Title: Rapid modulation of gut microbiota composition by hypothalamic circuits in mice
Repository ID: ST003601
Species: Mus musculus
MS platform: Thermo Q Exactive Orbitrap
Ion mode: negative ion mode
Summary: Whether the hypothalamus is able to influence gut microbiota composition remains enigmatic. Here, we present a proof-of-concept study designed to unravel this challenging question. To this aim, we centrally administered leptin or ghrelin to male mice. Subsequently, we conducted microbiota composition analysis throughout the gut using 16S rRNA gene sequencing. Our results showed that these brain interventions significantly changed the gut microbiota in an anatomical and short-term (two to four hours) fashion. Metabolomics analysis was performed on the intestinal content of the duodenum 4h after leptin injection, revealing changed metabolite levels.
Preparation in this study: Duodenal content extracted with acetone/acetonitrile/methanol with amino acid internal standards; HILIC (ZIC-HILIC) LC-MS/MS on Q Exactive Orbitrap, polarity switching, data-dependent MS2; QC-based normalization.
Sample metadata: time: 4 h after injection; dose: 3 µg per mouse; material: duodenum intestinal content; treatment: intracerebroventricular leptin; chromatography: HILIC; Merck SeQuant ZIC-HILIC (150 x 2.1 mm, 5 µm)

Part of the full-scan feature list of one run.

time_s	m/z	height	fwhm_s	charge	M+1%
1767	115.0413	2.9e4	32	-	-
1767	98.0256	2.8e4	71	-	-
1770	182.9972	3.0e5	80	-	-
1770	183.0051	1.2e5	51	-	-
1770	119.9503	4.5e4	22	-	-
1773	251.8383	3.4e4	29	-	-
1773	246.9269	3.0e4	26	-	-
1773	142.9973	2.8e4	26	-	-
1776	91.0151	8.2e4	48	-	-
1776	122.9770	2.7e4	51	-	-
1776	117.9299	2.5e4	45	-	-
1776	424.1771	2.2e4	38	-	-
1776	174.9650	2.2e4	32	-	-
1776	146.0293	2.1e4	22	-	-
1776	131.0109	2.1e4	26	-	-
1776	68.0142	1.9e4	45	-	-
1780	91.9908	3.4e4	67	-	-
1780	191.1084	3.4e4	167	-	-
1780	120.9291	2.8e4	42	-	-
1783	70.9462	7.0e4	38	-	-
1786	182.9230	7.4e4	58	-	-
1789	90.9809	1.9e5	22	-	-
1789	152.9970	4.0e4	235	-	-
1789	128.9955	2.6e4	29	-	-
1792	202.9297	4.0e4	142	-	-
1792	183.0101	2.9e4	61	-	-
1792	766.5418	2.5e4	22	-	-
1792	177.9141	2.3e4	48	-	-
1796	83.0255	3.8e5	122	-	-
1796	228.9009	4.2e4	64	-	-
1796	125.0368	2.7e4	26	-	-
1796	174.0418	2.5e4	26	-	-
1799	293.1771	4.4e4	80	-	-
1799	91.0223	3.5e4	58	-	-
1799	112.8973	2.9e4	32	-	-
1802	183.0130	2.8e4	32	-	-
1802	108.0135	1.9e4	19	-	-
1802	164.8919	1.8e4	71	-	-
1805	92.9287	6.1e5	131	-	-
1805	119.9499	4.0e4	32	-	-
1805	147.9713	3.0e4	19	-	-
1805	307.8729	2.6e4	83	-	-
1808	182.9816	4.0e5	58	-	-
1808	140.9873	1.0e5	36	-	-
1808	166.8616	4.8e4	80	-	-
1808	362.9732	3.6e4	149	-	-
1808	132.9853	2.0e4	13	-	-
1808	127.0049	1.9e4	42	-	-
1812	94.9258	4.5e5	119	-	-
1812	92.0106	4.7e4	45	-	-
1812	213.8799	3.6e4	80	-	-
1812	157.0518	2.7e4	45	-	-
1815	82.9723	4.3e5	160	-	-
1815	91.0276	1.8e5	58	-	-
1815	72.9433	8.6e4	39	-	-
1815	229.0130	5.2e4	13	-	-
1815	210.8432	3.4e4	64	-	-
1818	132.8690	6.6e5	61	-	-
1818	84.9912	1.3e5	196	-	-
1818	140.0113	7.2e4	119	-	-
1818	183.0574	6.2e4	74	-	-
1821	152.8848	1.3e5	171	-	-
1821	183.0549	7.1e4	36	-	-
1821	173.0098	3.5e4	35	-	-
1821	222.8962	3.1e4	19	-	-
1821	145.0165	3.0e4	16	-	-
1821	184.9852	2.9e4	32	-	-
1821	780.3309	2.6e4	29	-	-
1821	194.0829	2.5e4	45	-	-
1821	267.0208	2.3e4	74	-	-
1821	186.0426	2.1e4	32	-	-
1825	83.0255	4.4e5	29	-	-
1825	136.8938	3.5e4	45	-	-
1825	167.0472	2.4e4	19	-	-
1828	149.9893	4.3e4	52	-	-
1828	742.5401	3.2e4	80	-	-
1828	174.0419	2.7e4	104	-	-
1828	119.9870	2.6e4	58	-	-
1828	253.8348	2.6e4	45	-	-
1828	122.0372	2.5e4	61	-	-
1828	144.0677	2.3e4	61	-	-
1828	145.9247	2.3e4	36	-	-
1828	166.0552	2.0e4	29	-	-
1831	146.9731	4.8e4	23	-	-
1831	91.0226	3.1e4	42	-	-
1831	62.9925	2.8e4	132	-	-
1831	182.9655	2.7e4	45	-	-
1831	297.9847	2.5e4	45	-	-
1834	137.0003	4.8e4	36	-	-
1834	68.9936	4.6e4	19	-	-
1834	91.0196	3.4e4	39	-	-
1834	164.0114	2.4e4	45	-	-
1834	350.1259	1.8e4	29	-	-
1838	113.0563	2.5e4	23	-	-
1838	144.0314	2.0e4	23	-	-
1841	140.9873	1.0e5	42	-	-
1841	155.0474	4.1e4	203	-	-
1841	169.0153	3.6e4	87	-	-
1841	200.9320	3.0e4	49	-	-
1841	136.0357	2.6e4	84	-	-
